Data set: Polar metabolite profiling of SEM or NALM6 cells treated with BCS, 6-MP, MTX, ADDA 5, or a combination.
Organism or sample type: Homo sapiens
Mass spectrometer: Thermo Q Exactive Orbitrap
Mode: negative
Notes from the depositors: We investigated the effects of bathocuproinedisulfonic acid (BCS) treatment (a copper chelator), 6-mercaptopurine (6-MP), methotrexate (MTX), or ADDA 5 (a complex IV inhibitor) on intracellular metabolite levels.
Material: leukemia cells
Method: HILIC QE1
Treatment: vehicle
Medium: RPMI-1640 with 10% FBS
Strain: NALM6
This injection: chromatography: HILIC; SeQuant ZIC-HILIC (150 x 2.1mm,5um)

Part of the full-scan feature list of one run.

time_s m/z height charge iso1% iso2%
573 138.020 3.7e6 - - -
573 106.996 2.9e6 - - -
573 154.999 2.9e6 - - -
573 154.015 2.6e6 - - -
573 183.971 2.1e6 - - -
573 123.999 1.9e6 - - -
573 126.020 1.8e6 - - -
573 164.057 1.5e6 - - -
573 146.046 1.4e6 - - -
573 136.041 1.3e6 - - -
573 140.035 1.2e6 - - -
573 122.025 1.2e6 - - -
573 166.015 1.1e6 - - -
573 114.020 1.1e6 - - -
573 109.041 1.1e6 - - -
573 116.035 8.5e5 - - -
573 141.019 7.9e5 - - -
573 154.981 7.6e5 - - -
573 138.986 7.5e5 - - -
573 170.010 6.4e5 - - -
573 135.057 6.3e5 - - -
573 144.030 5.8e5 - - -
573 142.015 5.5e5 - - -
573 153.031 5.3e5 - - -
573 152.035 5.2e5 - - -
573 321.047 5.1e5 - - -
573 151.051 5.0e5 - - -
575 245.972 6.5e6 - - -
575 302.052 2.8e6 1 11 8
575 227.961 1.4e6 - - -
575 428.949 9.4e5 - - -
575 438.983 8.5e5 - - -
575 305.052 5.4e5 - - -
578 245.972 3.0e6 - - -
578 146.022 2.1e6 - - -
578 174.017 1.7e6 - - -
578 144.007 1.5e6 - - -
578 128.012 1.1e6 - - -
578 180.028 6.6e5 - - -
581 426.955 5.1e6 - - -
581 245.972 3.7e6 - - -
581 391.034 2.3e6 - - -
581 257.982 1.7e6 - - -
581 302.052 1.6e6 - - -
581 294.084 1.4e6 - - -
581 227.961 1.0e6 - - -
581 382.064 8.7e5 - - -
581 338.074 6.6e5 - - -
581 333.060 6.2e5 - - -
586 255.233 7.8e5 - - -
586 245.972 8.5e6 1 7 5
586 306.986 7.6e6 1 11 7
586 302.052 7.2e6 1 10 -
586 349.022 7.1e6 1 11 -
586 395.028 6.7e6 1 11 4
586 363.002 6.1e6 1 14 -
586 409.044 5.6e6 1 19 -
586 391.033 5.2e6 - - -
586 578.960 5.2e6 1 21 16
586 392.017 5.2e6 - - -
586 406.032 4.4e6 - - -
586 106.996 4.2e6 - - -
586 277.944 4.1e6 1 7 9
586 183.971 4.0e6 - - -
586 422.027 3.5e6 - - -
586 257.982 3.4e6 1 14 28
586 169.992 3.4e6 - - -
586 333.028 3.2e6 - - -
586 368.009 3.2e6 1 16 -
586 376.021 3.2e6 - - -
586 201.004 3.2e6 - - -
586 123.999 2.9e6 - - -
586 227.961 2.8e6 1 4 7
586 294.084 2.8e6 1 12 -
586 85.030 2.7e6 - - -
586 424.043 2.4e6 - - -
586 351.038 2.2e6 - - -
586 117.019 2.2e6 - - -
586 394.032 2.0e6 - - -
586 148.033 2.0e6 1 15 -
586 382.966 1.8e6 1 10 -
586 185.009 1.8e6 - - -
586 335.017 1.7e6 1 17 1
586 381.982 1.7e6 1 14 -
586 379.033 1.5e6 - - -
586 408.047 1.5e6 - - -
586 164.057 1.5e6 - - -
586 176.028 1.4e6 - - -
586 362.006 1.4e6 - - -
586 366.068 1.4e6 - - -
586 348.026 1.4e6 - - -
586 390.037 1.4e6 - - -
586 333.060 1.3e6 1 13 16
586 320.063 1.3e6 1 21 -
586 155.993 1.2e6 - - -
586 103.004 1.2e6 - - -
586 228.997 1.2e6 - - -
586 273.073 1.2e6 - - -
586 366.971 1.1e6 - - -
586 140.035 1.1e6 - - -
586 345.058 1.1e6 - - -
586 154.981 1.1e6 - - -
586 166.015 1.0e6 - - -
586 152.989 9.3e5 - - -
586 379.966 9.2e5 - - -
586 367.052 9.1e5 - - -
586 138.986 9.0e5 - - -
586 277.057 9.0e5 - - -
586 363.038 8.5e5 1 18 43
586 363.069 8.2e5 - - -
586 113.025 7.9e5 - - -
586 141.019 7.8e5 - - -
586 361.023 7.8e5 - - -
586 382.063 7.8e5 - - -
586 364.991 7.8e5 1 22 -
586 194.997 7.6e5 - - -
586 323.062 7.6e5 - - -
586 185.987 7.4e5 - - -
586 170.046 7.4e5 - - -
586 153.031 7.3e5 - - -
586 116.035 7.3e5 - - -
586 381.049 7.3e5 - - -
586 401.058 7.2e5 - - -
586 305.052 7.1e5 - - -
586 169.014 7.0e5 - - -
586 321.028 6.9e5 - - -
586 332.031 6.9e5 - - -
586 114.020 6.8e5 - - -
586 229.977 6.7e5 - - -
586 172.958 6.6e5 - - -
586 335.976 6.6e5 - - -
586 426.023 6.4e5 - - -
586 338.074 6.4e5 - - -
586 243.063 6.3e5 - - -
586 174.947 6.2e5 - - -
586 293.176 6.1e5 - - -
586 184.025 6.1e5 - - -
586 276.073 6.1e5 - - -
586 134.047 6.0e5 - - -
586 172.025 5.8e5 - - -
586 292.068 5.7e5 - - -
586 110.991 5.7e5 - - -
586 335.074 5.6e5 - - -
586 152.981 5.5e5 - - -
586 169.008 5.5e5 - - -
586 119.035 5.3e5 - - -
586 321.047 5.2e5 - - -
586 157.014 5.2e5 - - -
586 602.988 5.1e5 - - -
586 350.042 5.0e5 - - -
586 276.988 5.0e5 - - -
586 137.025 4.9e5 - - -
586 365.084 4.9e5 - - -
589 363.002 9.3e6 1 11 5
589 349.023 8.1e6 1 11 2
589 377.018 7.7e6 1 11 -
589 319.012 7.3e6 1 11 3
589 407.028 6.5e6 1 13 -
589 423.023 5.9e6 1 12 -
589 395.028 5.8e6 - - -
589 101.025 4.8e6 - - -
589 306.986 4.6e6 - - -
589 578.961 4.5e6 1 26 -
589 425.039 4.4e6 - - -
589 392.017 3.5e6 - - -
589 333.028 3.4e6 1 10 11
589 257.982 3.3e6 1 16 -
589 302.052 3.2e6 1 15 -
589 245.972 2.8e6 - - -
589 177.004 2.5e6 - - -
589 409.044 2.3e6 - - -
589 351.038 2.3e6 1 14 -
589 362.006 2.0e6 - - -
589 391.033 2.0e6 - - -
589 376.021 1.9e6 - - -
589 294.084 1.9e6 - - -
589 227.961 1.9e6 - - -
589 348.026 1.8e6 - - -
589 318.016 1.7e6 - - -
589 427.054 1.6e6 - - -
589 422.027 1.6e6 - - -
589 368.009 1.6e6 - - -
589 106.023 1.4e6 - - -
589 406.032 1.4e6 - - -
589 394.032 1.3e6 - - -
589 335.017 1.2e6 - - -
589 277.944 1.2e6 - - -
589 381.982 1.1e6 - - -
589 424.043 1.1e6 - - -
589 379.966 1.0e6 - - -
589 366.068 9.7e5 - - -
589 379.033 9.2e5 - - -
589 382.966 9.2e5 - - -
589 320.063 8.0e5 - - -
589 228.997 7.4e5 - - -
589 332.032 6.8e5 - - -
589 367.053 6.6e5 - - -
589 305.033 6.2e5 - - -
589 415.037 6.0e5 - - -
589 350.042 5.0e5 - - -
591 115.004 8.8e6 1 5 -
591 182.010 5.4e6 - - -
593 273.073 3.6e6 1 9 -
593 275.022 3.0e6 1 8 5
593 465.089 1.7e6 1 15 -
593 243.063 1.4e6 - - -
593 137.036 1.3e6 - - -
593 366.971 1.2e6 - - -
593 255.233 1.1e6 1 26 -
593 335.976 9.8e5 - - -
593 242.055 7.4e5 - - -
593 274.026 7.2e5 - - -
593 364.991 6.1e5 - - -
593 321.047 5.4e5 - - -
593 283.265 5.1e5 1 32 -
593 322.078 5.1e5 - - -
596 319.012 9.1e6 1 9 -
596 349.022 6.5e6 1 12 -
596 377.018 5.9e6 1 12 -
596 578.960 5.9e6 1 25 14
596 273.073 4.7e6 1 11 -
596 306.986 3.9e6 1 11 5
596 87.009 3.8e6 - - -
596 395.028 3.3e6 1 13 -
596 257.982 3.2e6 1 13 16
596 275.022 3.1e6 - - -
596 407.028 3.0e6 1 16 -
596 392.017 2.8e6 - - -
596 345.058 2.7e6 1 14 -
596 333.028 2.6e6 - - -
596 302.052 2.5e6 - - -
596 362.006 2.4e6 - - -
596 192.052 2.2e6 - - -
596 318.016 2.1e6 - - -
596 465.089 2.0e6 1 17 -
596 227.961 1.9e6 1 6 -
596 425.039 1.8e6 1 13 -
596 351.038 1.8e6 - - -
596 348.026 1.7e6 - - -
596 376.021 1.5e6 - - -
596 243.063 1.4e6 - - -
596 335.976 1.3e6 1 13 -
596 379.966 1.3e6 1 18 -
596 335.017 1.2e6 - - -
596 294.084 1.2e6 - - -
596 391.033 1.0e6 - - -
596 255.233 1.0e6 1 17 -
596 381.982 9.6e5 - - -
596 321.047 9.0e5 - - -
596 361.023 8.3e5 - - -
596 406.032 8.2e5 - - -
596 366.068 7.8e5 - - -
596 247.027 7.7e5 - - -
596 409.044 7.6e5 - - -
596 394.032 7.2e5 - - -
596 274.026 7.1e5 - - -
596 368.009 6.9e5 - - -
596 242.055 6.4e5 - - -
596 367.052 6.0e5 - - -
596 332.031 5.7e5 - - -
596 424.043 5.6e5 - - -
596 379.033 5.6e5 - - -
596 338.074 5.5e5 1 3 -
596 321.028 5.4e5 1 3 -
596 305.033 5.4e5 - - -
596 422.040 5.0e5 - - -
596 228.997 5.0e5 - - -
599 426.955 8.5e6 - - -
599 306.986 2.7e6 - - -
599 273.073 1.7e6 - - -
599 227.961 8.0e5 - - -
606 393.012 9.6e6 1 11 3
606 175.025 8.4e6 - - -
606 578.960 5.6e6 1 23 13
606 179.056 5.6e6 - - -
606 426.955 4.1e6 1 17 -
606 365.084 3.3e6 1 16 5
606 306.986 3.1e6 1 14 9
606 257.982 2.5e6 1 11 20
606 115.004 2.4e6 - - -
606 437.019 2.3e6 - - -
606 407.028 2.3e6 1 15 1
606 392.016 2.2e6 - - -
606 349.022 2.0e6 - - -
606 379.033 1.8e6 1 11 -
606 351.038 1.6e6 - - -
606 425.039 1.2e6 - - -
606 273.073 1.1e6 1 11 -
606 279.053 9.6e5 - - -
606 335.017 9.2e5 - - -
606 307.048 9.2e5 - - -
606 335.976 9.0e5 1 14 -
606 255.233 8.2e5 1 15 -
606 379.966 8.0e5 1 13 14
606 302.052 7.7e5 1 16 -
606 294.083 7.6e5 - - -
606 406.032 7.4e5 - - -
606 381.982 7.3e5 1 17 -
606 227.961 6.8e5 - - -
606 335.074 6.7e5 1 3 -
606 465.089 6.0e5 - - -
606 321.047 5.7e5 - - -
606 364.991 5.5e5 1 20 -
606 338.074 4.9e5 - - -
606 382.966 4.9e5 - - -
607 101.025 2.6e6 - - -
607 415.037 2.5e6 1 17 -
607 173.009 2.5e6 - - -
607 228.997 1.3e6 1 6 -
610 174.017 2.7e6 - - -
610 213.982 2.3e6 - - -
610 128.012 7.8e5 - - -
610 180.028 7.5e5 - - -
612 565.049 6.5e6 1 16 5
612 425.027 4.0e6 - - -
612 138.020 2.9e6 1 6 -
612 437.019 2.1e6 1 18 5
612 169.992 2.1e6 - - -
612 456.994 1.7e6 1 19 -
612 279.053 1.0e6 - - -
612 366.970 9.3e5 - - -
612 255.233 8.7e5 - - -
612 735.981 6.6e5 - - -
612 282.020 6.6e5 2 34 -
612 275.014 5.7e5 - - -
612 427.026 5.7e5 1 23 -
612 197.003 5.0e5 - - -
614 135.035 1.6e6 - - -
614 135.023 6.6e5 - - -
617 142.999 1.0e6 - - -
619 175.025 9.6e6 1 5 7
619 147.030 9.2e6 1 6 -
619 426.022 6.2e6 - - -
619 111.009 3.8e6 1 6 -
619 182.010 3.3e6 - - -
619 393.013 3.0e6 - - -
619 88.988 2.9e6 - - -
619 263.476 2.9e6 2 23 -
619 137.034 2.8e6 1 5 -
619 306.986 2.7e6 - - -
619 101.024 2.5e6 1 4 -
619 96.970 2.3e6 - - -
619 257.982 2.2e6 1 11 -
619 106.996 2.2e6 - - -
619 110.025 2.1e6 - - -
619 89.025 1.9e6 - - -
619 117.019 1.9e6 - - -
619 351.038 1.7e6 - - -
619 123.999 1.5e6 - - -
619 228.997 1.3e6 - - -
619 199.983 1.2e6 1 15 -
619 134.048 1.2e6 1 8 -
619 88.004 1.2e6 - - -
619 527.957 1.2e6 1 20 17
619 126.020 1.2e6 - - -
619 72.993 1.1e6 - - -
619 307.048 1.1e6 1 10 -
619 392.016 9.7e5 - - -
619 122.025 9.3e5 - - -
619 100.041 9.1e5 - - -
619 369.012 8.7e5 1 13 -
619 157.012 8.7e5 - - -
619 136.040 8.5e5 - - -
619 302.052 8.4e5 - - -
619 458.040 8.2e5 1 25 -
619 78.959 8.0e5 - - -
619 279.451 7.9e5 1 31 10
619 164.057 6.8e5 - - -
619 335.017 6.7e5 1 20 -
619 146.046 6.0e5 - - -
619 71.014 5.7e5 - - -
619 86.025 5.5e5 - - -
619 152.989 5.4e5 - - -
619 98.025 5.4e5 - - -
619 402.996 5.4e5 - - -
619 140.035 5.4e5 - - -
620 415.037 1.4e6 1 14 -
623 368.009 4.9e6 - - -
625 135.025 8.0e5 - - -
625 173.009 6.0e5 - - -
627 87.009 9.2e5 - - -
627 142.999 7.7e5 - - -
627 126.020 6.1e5 - - -
627 122.025 5.0e5 - - -
628 163.025 5.3e6 1 5 2
628 75.009 2.8e6 1 2 -
628 123.999 1.4e6 1 5 -
628 191.020 8.3e5 - - -
628 155.000 5.1e5 - - -
628 155.993 4.9e5 - - -
630 357.970 4.0e6 1 15 8
630 99.009 1.1e6 - - -
632 115.004 1.7e6 - - -
632 174.017 1.4e6 - - -
632 73.017 1.1e6 - - -
632 76.988 6.4e5 - - -
632 144.006 5.1e5 - - -
633 306.986 2.2e6 - - -
633 351.038 1.1e6 - - -
633 393.013 1.1e6 - - -
